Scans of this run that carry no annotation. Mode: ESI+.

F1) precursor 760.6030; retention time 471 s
(86.0977, 80)
(125.0013, 36)
(184.0739, 1000)
(185.0752, 56)
(498.3791, 44)
(500.3833, 34)
(671.5204, 32)
(672.5314, 109)
(760.5956, 315)

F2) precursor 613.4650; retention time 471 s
(131.0848, 59)
(145.0641, 159)
(145.1004, 54)
(155.0848, 91)
(175.0757, 91)
(177.0962, 72)
(237.1593, 59)
(239.1478, 104)
(241.1589, 140)
(249.1188, 94)
(249.1331, 73)
(249.1564, 116)
(249.1708, 97)
(250.1320, 80)
(250.1689, 134)
(277.1581, 386)
(278.1601, 344)
(281.1564, 60)
(282.1512, 84)
(282.1891, 80)
(295.1688, 91)
(296.1747, 166)
(309.1833, 252)
(310.1904, 181)
(533.4265, 54)
(534.4443, 98)
(562.4363, 427)
(563.4283, 61)
(563.4576, 72)
(575.4257, 65)
(580.4460, 96)
(594.4602, 380)
(595.4662, 97)
(611.4607, 58)
(611.4861, 71)
(613.4725, 1000)

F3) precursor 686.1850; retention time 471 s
(73.0475, 43)
(207.0338, 165)
(223.0644, 271)
(228.1352, 34)
(266.9978, 229)
(268.9679, 33)
(268.9864, 43)
(281.0489, 324)
(282.0469, 61)
(282.0609, 60)
(283.0410, 61)
(339.0479, 33)
(349.2845, 57)
(355.0709, 1000)
(356.0725, 262)
(357.0664, 228)
(358.0722, 168)
(371.0868, 64)
(371.1037, 45)
(372.0940, 32)
(373.0953, 43)
(377.3242, 34)
(415.0392, 45)
(431.1100, 36)
(565.3904, 36)
(648.4922, 51)
(666.6348, 54)

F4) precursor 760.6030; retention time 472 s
(86.0989, 69)
(124.9988, 36)
(184.0728, 1000)
(185.0754, 61)
(500.3932, 45)
(671.5330, 39)
(672.5231, 117)
(673.5225, 32)

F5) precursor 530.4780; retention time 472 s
(136.0603, 247)
(145.0623, 426)
(162.0810, 278)
(248.0962, 309)
(260.2422, 704)
(262.2457, 432)
(276.2636, 1000)
(277.2688, 154)
(323.3438, 93)
(371.2148, 173)
(424.4022, 420)
(449.2101, 296)
(449.7792, 173)
(466.3379, 111)
(480.0771, 130)
(484.4472, 216)
(490.1962, 198)
(511.2646, 191)
(530.4824, 233)

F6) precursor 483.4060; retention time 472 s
(144.0828, 1000)
(161.1147, 92)
(174.0546, 189)
(175.1494, 129)
(348.0003, 124)
(355.2459, 318)
(355.7893, 124)
(356.2321, 171)
(363.1533, 74)
(365.1711, 106)
(403.0567, 120)
(439.2516, 194)
(455.3303, 166)
(459.2575, 226)
(466.3995, 263)
(468.1939, 318)
(468.3599, 78)
(468.4194, 217)

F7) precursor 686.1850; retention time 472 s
(73.0455, 34)
(207.0321, 73)
(211.2135, 41)
(223.0615, 89)
(253.1138, 51)
(266.9904, 88)
(267.0045, 117)
(281.0522, 568)
(282.0518, 62)
(286.0114, 34)
(337.2685, 32)
(341.0100, 45)
(355.0152, 58)
(355.0695, 1000)
(356.0751, 403)
(357.0731, 191)
(371.0952, 101)
(429.0828, 53)
(429.1023, 42)
(430.0754, 60)
(430.1023, 31)
(431.0876, 35)

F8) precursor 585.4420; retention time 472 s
(91.0525, 233)
(113.0629, 161)
(131.0483, 147)
(142.0813, 208)
(143.0894, 147)
(149.1000, 108)
(151.1015, 177)
(155.0845, 97)
(171.1138, 213)
(193.0914, 205)
(195.1242, 396)
(197.1339, 150)
(223.1543, 155)
(224.1500, 443)
(226.1184, 233)
(236.0734, 97)
(237.1615, 125)
(247.0952, 249)
(251.1423, 337)
(251.1780, 429)
(261.1703, 219)
(265.1620, 169)
(279.1624, 510)
(279.1800, 337)
(295.1579, 186)
(297.1671, 112)
(297.1853, 159)
(311.2010, 1000)
(312.2004, 385)
(431.2727, 152)
(522.2544, 310)
(535.4117, 235)
(547.4461, 119)
(567.3876, 94)
(568.4321, 97)
(571.2590, 166)

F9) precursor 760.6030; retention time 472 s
(86.0968, 79)
(124.9992, 30)
(184.0738, 1000)
(185.0754, 60)
(480.3601, 34)
(498.3742, 94)
(500.4020, 56)
(672.5287, 199)
(673.5327, 55)

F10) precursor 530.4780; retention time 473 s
(105.0719, 232)
(107.0866, 130)
(195.0056, 121)
(221.7869, 281)
(263.7428, 67)
(276.2689, 1000)
(344.6531, 246)
(406.2676, 98)
(459.3296, 241)
(459.4036, 116)
(498.3698, 67)
(503.5013, 134)
(512.4008, 125)
(514.4321, 219)
(515.3801, 89)
(515.4493, 272)
(530.4844, 232)

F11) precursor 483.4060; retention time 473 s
(133.0832, 75)
(144.0831, 1000)
(144.1523, 43)
(283.1817, 90)
(375.2973, 145)
(381.0645, 65)
(383.0938, 93)
(415.2386, 97)
(441.3973, 97)
(466.3855, 233)

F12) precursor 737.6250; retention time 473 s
(236.1501, 190)
(456.3692, 220)
(457.3729, 73)
(472.3686, 75)
(474.3802, 1000)
(475.3817, 360)
(476.3878, 48)
(480.3686, 178)
(481.3763, 66)
(498.3785, 382)
(499.3870, 85)
(599.5045, 212)

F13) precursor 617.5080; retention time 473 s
(79.0552, 19)
(95.0491, 27)
(105.0672, 18)
(109.1037, 14)
(123.1206, 32)
(133.1036, 30)
(147.1189, 20)
(189.1645, 15)
(191.0686, 26)
(261.2235, 16)
(297.2199, 17)
(335.2481, 50)
(337.2803, 39)
(339.2930, 41)
(413.3795, 21)
(435.3004, 16)
(458.3126, 22)
(481.3653, 46)
(482.3760, 20)
(487.3879, 15)
(491.4230, 14)
(519.3950, 16)
(525.4725, 20)
(527.4828, 23)
(534.4110, 20)
(548.4536, 21)
(561.4521, 20)
(575.4026, 36)
(577.4141, 14)
(577.4324, 17)
(578.4171, 42)
(599.5050, 111)
(600.5074, 51)
(601.5089, 28)
(615.4900, 37)
(617.5117, 1000)

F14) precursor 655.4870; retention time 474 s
(89.0625, 5)
(93.0689, 11)
(177.1320, 12)
(224.0822, 10)
(245.2193, 9)
(262.2416, 13)
(269.0298, 9)
(282.1593, 5)
(295.1608, 9)
(321.2523, 14)
(322.1907, 6)
(345.1574, 11)
(356.0808, 10)
(375.2376, 39)
(375.2603, 40)
(376.2437, 12)
(376.2625, 11)
(381.2567, 9)
(577.4407, 14)
(601.5888, 7)
(607.3496, 5)
(618.4417, 9)
(618.6174, 13)
(619.6013, 10)
(624.4658, 16)
(637.5983, 6)
(637.6649, 8)
(638.6084, 18)
(640.5045, 24)
(653.4992, 11)
(653.8457, 11)
(655.4907, 1000)

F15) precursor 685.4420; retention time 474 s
(73.0496, 47)
(207.0327, 288)
(209.1558, 32)
(223.0653, 171)
(267.0013, 246)
(281.0511, 584)
(282.0512, 120)
(283.0514, 85)
(341.0112, 85)
(341.0281, 43)
(355.0707, 1000)
(356.0677, 335)
(357.0664, 187)
(371.1034, 84)
(429.0880, 156)
(430.0938, 69)
(650.4635, 33)
(685.4495, 50)

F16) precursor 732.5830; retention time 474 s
(83.0812, 57)
(86.0978, 146)
(95.0861, 81)
(184.0729, 649)
(185.0769, 37)
(236.1523, 32)
(252.1754, 57)
(378.3081, 32)
(381.3091, 24)
(385.3496, 44)
(433.3042, 24)
(440.2402, 34)
(477.3124, 42)
(507.0925, 24)
(547.3314, 29)
(551.4438, 29)
(572.4503, 24)
(609.3646, 24)
(643.5281, 30)
(645.4808, 143)
(645.5120, 718)
(645.5599, 32)
(646.4636, 62)
(646.5177, 272)
(647.5309, 43)
(651.7820, 32)
(658.5571, 110)
(659.5542, 41)
(666.5525, 38)
(692.5885, 29)
(693.4507, 23)
(715.5553, 27)
(732.5776, 1000)

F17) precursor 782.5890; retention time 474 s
(86.0971, 53)
(124.9997, 48)
(184.0734, 1000)
(185.0767, 67)
(698.5427, 30)

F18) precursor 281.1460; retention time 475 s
(81.0714, 187)
(93.0710, 147)
(105.0695, 359)
(107.0881, 502)
(110.1036, 241)
(118.0775, 155)
(119.0876, 155)
(121.0641, 273)
(133.0638, 302)
(147.0835, 424)
(147.1224, 547)
(151.9901, 563)
(155.0899, 200)
(168.9076, 196)
(173.0970, 681)
(173.1352, 184)
(174.0913, 486)
(174.1021, 330)
(185.1120, 282)
(186.0947, 188)
(195.1197, 163)
(197.0987, 384)
(197.1239, 190)
(201.1315, 208)
(202.0400, 482)
(211.1083, 159)
(213.1270, 212)
(215.1435, 208)
(221.1308, 147)
(221.1416, 181)
(224.1155, 180)
(225.1245, 453)
(226.1415, 176)
(251.1517, 351)
(253.1626, 200)
(263.1768, 1000)

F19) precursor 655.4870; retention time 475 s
(133.1067, 6)
(169.0480, 14)
(231.1085, 11)
(247.0127, 6)
(264.2639, 16)
(281.0826, 9)
(282.2769, 25)
(295.1823, 23)
(296.1814, 9)
(319.2299, 32)
(324.2919, 12)
(340.2701, 7)
(342.0291, 10)
(343.0162, 19)
(348.1968, 14)
(375.2487, 35)
(375.2703, 20)
(376.2484, 8)
(378.3134, 14)
(422.3001, 9)
(454.3837, 15)
(495.0509, 6)
(547.4125, 6)
(551.4045, 60)
(574.5090, 10)
(593.4860, 15)
(617.0689, 9)
(621.6085, 9)
(636.4684, 10)
(636.5947, 40)
(638.6023, 17)
(638.6212, 37)
(640.6178, 9)
(653.5093, 12)
(653.5316, 7)
(655.4879, 1000)

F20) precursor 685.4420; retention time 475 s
(207.0328, 113)
(208.0345, 44)
(223.0568, 87)
(223.0676, 110)
(225.0600, 40)
(266.9959, 167)
(267.0118, 40)
(268.9862, 30)
(281.0511, 649)
(282.0478, 132)
(283.0435, 55)
(283.0597, 40)
(337.2788, 68)
(341.0249, 67)
(351.2647, 37)
(355.0713, 1000)
(356.0688, 230)
(357.0715, 51)
(371.0987, 51)
(429.0814, 131)
(429.0989, 68)

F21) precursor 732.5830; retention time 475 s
(69.0424, 110)
(91.0526, 117)
(103.0421, 215)
(124.9996, 147)
(157.0901, 170)
(162.1351, 92)
(165.0435, 82)
(184.0718, 1000)
(232.0626, 182)
(243.1427, 165)
(357.1618, 85)
(381.2156, 150)
(389.2572, 155)
(432.4196, 82)
(456.3695, 102)
(474.3721, 203)
(474.3923, 99)
(480.3642, 150)
(491.0450, 120)
(496.2530, 85)
(498.3734, 132)
(505.3154, 170)
(577.5088, 107)
(608.3885, 92)
(645.5057, 477)
(646.5222, 334)
(647.5005, 212)
(648.3622, 102)
(658.5470, 135)
(660.5413, 97)
(666.5265, 122)
(688.5630, 130)
(691.4734, 90)
(700.3374, 137)
(730.4378, 142)
(732.5796, 723)

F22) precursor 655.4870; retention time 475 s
(107.0867, 46)
(169.0829, 18)
(199.1486, 17)
(249.1658, 46)
(268.2553, 14)
(280.1168, 12)
(282.0537, 14)
(295.1863, 29)
(296.2765, 16)
(313.1843, 33)
(322.2734, 27)
(331.2061, 16)
(349.2447, 27)
(355.2114, 30)
(375.2352, 24)
(375.2526, 21)
(398.3506, 13)
(451.3834, 13)
(557.5137, 13)
(564.5913, 15)
(587.9857, 28)
(590.5964, 27)
(603.8058, 17)
(609.4519, 12)
(619.6033, 22)
(622.4989, 20)
(624.3414, 21)
(624.3762, 28)
(626.4781, 26)
(636.5960, 169)
(637.6538, 20)
(638.5989, 14)
(638.6191, 12)
(639.4838, 23)
(653.5209, 20)
(655.4902, 1000)

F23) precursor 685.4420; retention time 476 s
(73.0449, 78)
(207.0320, 377)
(208.0322, 68)
(223.0632, 326)
(225.0451, 53)
(225.0603, 50)
(265.0232, 44)
(266.9968, 141)
(268.0038, 30)
(281.0507, 924)
(282.0532, 191)
(283.0387, 31)
(283.0550, 36)
(337.2684, 58)
(341.0193, 167)
(343.0142, 33)
(355.0716, 1000)
(356.0538, 79)
(356.0738, 173)
(357.0613, 71)
(357.0751, 60)
(372.0958, 43)
(373.0999, 49)
(429.0872, 312)
(430.0796, 53)
(431.0865, 45)
(432.0891, 36)
(685.4390, 74)

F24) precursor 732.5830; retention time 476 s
(72.9313, 37)
(135.8214, 128)
(144.1016, 247)
(184.0723, 1000)
(262.0714, 54)
(312.1508, 99)
(318.1339, 165)
(318.1644, 125)
(329.9654, 77)
(417.3380, 65)
(435.3583, 91)
(445.3809, 102)
(456.3698, 99)
(471.3770, 151)
(474.3792, 463)
(480.3479, 48)
(536.9908, 57)
(543.1352, 119)
(560.0035, 145)
(645.5016, 349)
(645.5289, 46)
(646.5052, 151)
(666.5443, 128)
(666.5820, 131)
(691.4623, 119)
(716.5525, 156)

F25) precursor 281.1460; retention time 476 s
(116.0582, 279)
(131.0489, 171)
(133.0708, 393)
(147.0750, 436)
(147.1198, 404)
(147.1314, 238)
(157.1008, 450)
(173.0978, 1000)
(179.0912, 329)
(181.1046, 565)
(188.1536, 193)
(199.1195, 502)
(199.1385, 257)
(201.0440, 243)
(202.0430, 200)
(203.0474, 514)
(221.1473, 236)
(223.1435, 200)
(225.1322, 907)
(235.1522, 600)
(240.0587, 572)
(264.1806, 102)
(264.1956, 432)
(265.1483, 427)
(265.1632, 323)

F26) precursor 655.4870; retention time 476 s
(137.0600, 21)
(155.1093, 6)
(169.0914, 10)
(235.1515, 24)
(238.1354, 19)
(264.2664, 16)
(265.2513, 46)
(269.1926, 7)
(275.2317, 18)
(280.1331, 14)
(280.2618, 47)
(283.0590, 42)
(295.1702, 8)
(319.2349, 36)
(335.2585, 38)
(337.2822, 33)
(343.0080, 15)
(375.2391, 29)
(375.2591, 29)
(376.2674, 18)
(378.2670, 13)
(402.3032, 18)
(409.3121, 14)
(462.9388, 7)
(509.3542, 22)
(545.4100, 26)
(619.5360, 26)
(637.6472, 16)
(638.6152, 34)
(638.6453, 24)
(639.6145, 17)
(644.9398, 7)
(655.4964, 1000)

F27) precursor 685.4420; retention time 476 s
(128.9798, 46)
(207.0344, 312)
(209.0197, 55)
(223.0634, 336)
(224.0686, 123)
(225.0556, 46)
(266.9841, 51)
(267.0007, 69)
(281.0508, 1000)
(282.0508, 189)
(297.0910, 93)
(308.1812, 45)
(337.2754, 37)
(341.0149, 290)
(342.0246, 45)
(343.0212, 40)
(355.0699, 935)
(356.0569, 207)
(356.0760, 192)
(357.0601, 133)
(357.0775, 82)
(371.0987, 39)
(429.0865, 264)
(429.1080, 55)
(430.0780, 40)
(430.0930, 109)
(431.0958, 38)
(677.4351, 31)
(685.4359, 42)

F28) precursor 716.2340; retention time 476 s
(175.1096, 105)
(175.1538, 109)
(207.0269, 105)
(207.0425, 102)
(219.0753, 362)
(237.0818, 495)
(267.0042, 330)
(268.9887, 91)
(281.0493, 576)
(283.0526, 141)
(291.2191, 77)
(309.0998, 228)
(321.1869, 256)
(341.0117, 142)
(341.0310, 469)
(342.0202, 316)
(343.0092, 214)
(355.0588, 408)
(355.0735, 1000)
(356.0715, 952)
(357.0704, 137)
(378.3321, 84)
(385.2386, 379)
(401.1728, 179)
(402.9656, 91)
(429.0869, 239)
(430.0869, 98)
(456.4184, 102)
(462.1136, 105)
(478.3635, 288)
(504.1183, 151)
(573.4546, 91)
(574.4890, 214)
(593.1280, 302)
(671.3699, 141)
(676.3975, 91)

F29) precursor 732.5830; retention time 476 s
(184.0664, 461)
(184.0790, 627)
(231.0664, 88)
(232.9576, 59)
(298.1519, 176)
(312.1351, 81)
(333.1892, 95)
(380.2136, 88)
(402.9801, 127)
(430.2659, 111)
(444.2877, 186)
(454.3160, 306)
(456.3411, 189)
(456.3831, 88)
(468.3837, 209)
(474.3748, 1000)
(474.3999, 304)
(480.3468, 130)
(480.3721, 179)
(491.0615, 95)
(498.3761, 294)
(498.4005, 245)
(551.4816, 326)
(561.3309, 280)
(575.5092, 140)
(593.4401, 65)
(645.5132, 121)
(666.4727, 225)
(671.5472, 78)
(678.6164, 121)
(685.4938, 153)
(691.4503, 189)
(694.4674, 75)
(703.5152, 212)
(717.4970, 65)
(732.5795, 578)

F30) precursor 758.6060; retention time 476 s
(184.0741, 114)
(671.5209, 1000)
(672.5252, 441)
(673.5209, 63)
(684.5353, 47)
(684.5649, 73)
(685.5627, 51)

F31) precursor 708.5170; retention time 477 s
(186.1393, 33)
(262.2542, 46)
(272.2463, 35)
(276.2593, 74)
(276.2708, 33)
(277.2622, 48)
(337.2717, 31)
(377.3231, 45)
(417.1399, 106)
(456.3424, 37)
(456.3631, 39)
(474.3749, 141)
(495.2640, 264)
(495.2872, 51)
(496.2727, 78)
(530.4941, 156)
(548.5071, 76)
(551.3298, 524)
(552.3169, 41)
(552.3432, 113)
(607.3924, 1000)
(608.3966, 283)
(609.3969, 161)
(663.4518, 670)
(664.4388, 94)
(664.4654, 317)
(665.4583, 68)
(666.4488, 35)
(669.4514, 64)
(692.6572, 65)

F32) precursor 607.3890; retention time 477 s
(135.0770, 137)
(147.1213, 479)
(157.0582, 81)
(159.1203, 153)
(163.0408, 100)
(163.1412, 44)
(169.0540, 56)
(196.0977, 59)
(215.1471, 255)
(245.2183, 44)
(255.1689, 75)
(263.1668, 184)
(279.1927, 75)
(293.1470, 230)
(296.8326, 56)
(297.2884, 131)
(351.2630, 47)
(439.2010, 424)
(440.2132, 156)
(484.2335, 53)
(495.2479, 661)
(495.2755, 1000)
(495.4417, 100)
(496.2626, 872)
(497.2751, 240)
(551.3113, 575)
(551.3344, 873)
(552.3274, 379)
(552.3448, 243)
(553.3329, 202)
(560.4822, 261)
(565.3929, 137)
(574.4216, 87)
(575.4738, 106)
(589.4189, 233)
(589.4445, 38)

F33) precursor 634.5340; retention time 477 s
(93.0687, 113)
(123.1173, 34)
(245.2339, 66)
(261.2145, 32)
(261.2273, 49)
(265.1871, 48)
(266.2430, 145)
(270.0885, 63)
(279.2186, 74)
(298.1066, 40)
(302.3069, 33)
(317.2417, 46)
(337.2706, 1000)
(338.2744, 134)
(338.2915, 54)
(339.2940, 127)
(345.3157, 40)
(525.4518, 62)
(543.4691, 160)
(599.4809, 83)
(599.5203, 194)
(599.8256, 43)
(600.5106, 130)
(601.5154, 38)
(618.5065, 54)

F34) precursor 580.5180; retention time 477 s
(131.0470, 130)
(133.0833, 66)
(146.1050, 50)
(147.1173, 308)
(183.0852, 50)
(199.1122, 53)
(213.1213, 118)
(237.1321, 111)
(241.1679, 185)
(253.1998, 111)
(264.2500, 156)
(264.2668, 121)
(265.1616, 151)
(265.2689, 269)
(279.1736, 285)
(279.1885, 103)
(279.2340, 60)
(280.1942, 101)
(281.2007, 56)
(282.2664, 64)
(283.2334, 127)
(300.2821, 55)
(300.2967, 96)
(307.2633, 95)
(318.2990, 85)
(385.2148, 66)
(400.9832, 93)
(402.0129, 105)
(544.5082, 100)
(545.5128, 185)
(562.5134, 1000)
(562.5379, 335)
(562.5851, 60)
(563.4427, 253)
(563.5184, 382)
(580.5226, 61)

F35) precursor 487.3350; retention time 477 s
(165.0894, 433)
(318.7869, 206)
(341.0153, 371)
(347.2817, 216)
(356.1868, 557)
(362.1544, 186)
(380.2485, 392)
(400.9706, 526)
(402.0311, 412)
(415.4844, 186)
(447.2799, 1000)
(449.2998, 443)

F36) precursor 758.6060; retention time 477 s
(184.0722, 175)
(671.5222, 1000)
(672.5250, 408)
(673.5275, 78)
(684.5461, 106)
(684.5721, 35)
(699.5228, 38)

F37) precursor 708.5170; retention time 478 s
(133.0995, 86)
(247.2398, 83)
(259.2419, 65)
(262.2491, 48)
(276.2710, 63)
(277.2774, 65)
(322.2584, 48)
(383.7508, 49)
(385.1890, 78)
(412.4112, 62)
(456.3604, 98)
(474.3757, 56)
(475.3907, 48)
(495.2735, 228)
(496.2695, 130)
(530.4940, 60)
(531.4984, 54)
(549.4979, 112)
(551.3277, 688)
(552.3253, 247)
(552.5330, 52)
(607.3506, 89)
(607.3929, 1000)
(608.3907, 791)
(663.4536, 557)
(663.4819, 96)
(664.4294, 109)
(664.4564, 288)
(664.4959, 47)
(664.7212, 88)
(665.4576, 183)
(666.4550, 131)
(666.4751, 48)
(666.5508, 67)
(693.6620, 98)
(708.5170, 74)

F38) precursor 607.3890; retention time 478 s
(157.1042, 96)
(211.1117, 142)
(213.1601, 47)
(241.1474, 170)
(261.2166, 68)
(279.1618, 63)
(279.2260, 72)
(329.1790, 42)
(410.3752, 151)
(425.0812, 49)
(439.2049, 98)
(461.2433, 138)
(484.2672, 168)
(486.1765, 61)
(495.2506, 231)
(495.2675, 612)
(495.2974, 53)
(496.2706, 87)
(496.2870, 197)
(518.3597, 170)
(535.2990, 33)
(551.3283, 1000)
(553.3351, 58)
(588.4304, 61)
(591.4749, 58)
(591.5131, 33)

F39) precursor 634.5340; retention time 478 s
(67.0592, 52)
(81.0724, 127)
(123.1218, 53)
(245.2210, 36)
(261.2237, 66)
(263.2252, 47)
(295.1847, 57)
(325.1514, 36)
(337.2573, 303)
(337.2719, 1000)
(337.2977, 109)
(338.2750, 303)
(339.2928, 35)
(353.2809, 32)
(526.4572, 42)
(527.4420, 50)
(574.5007, 48)
(593.4277, 44)
(599.4957, 354)
(599.5333, 43)
(600.5282, 79)
(601.4813, 46)
(601.5162, 51)
(615.5199, 31)
(617.5263, 65)
(618.4536, 48)
(619.5292, 51)
(632.5048, 50)

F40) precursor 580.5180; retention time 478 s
(81.0713, 103)
(137.0609, 129)
(145.0716, 427)
(163.1457, 271)
(188.1535, 108)
(198.0605, 121)
(201.0858, 125)
(211.1473, 177)
(243.1042, 99)
(252.2648, 250)
(252.8147, 185)
(261.2258, 121)
(263.1392, 341)
(264.2639, 246)
(264.2789, 138)
(277.1475, 108)
(282.2697, 392)
(285.1866, 95)
(291.1648, 349)
(295.1792, 241)
(297.1821, 396)
(306.1920, 181)
(309.1844, 181)
(320.3047, 103)
(341.0268, 263)
(465.3289, 160)
(482.4103, 147)
(496.3705, 203)
(526.4980, 142)
(539.3764, 103)
(547.4417, 297)
(562.5147, 1000)
(562.5732, 138)
(563.5159, 354)
(564.5156, 302)
(580.5112, 103)

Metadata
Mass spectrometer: Xevo TQ MS
Run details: run type: pooled QC
Study: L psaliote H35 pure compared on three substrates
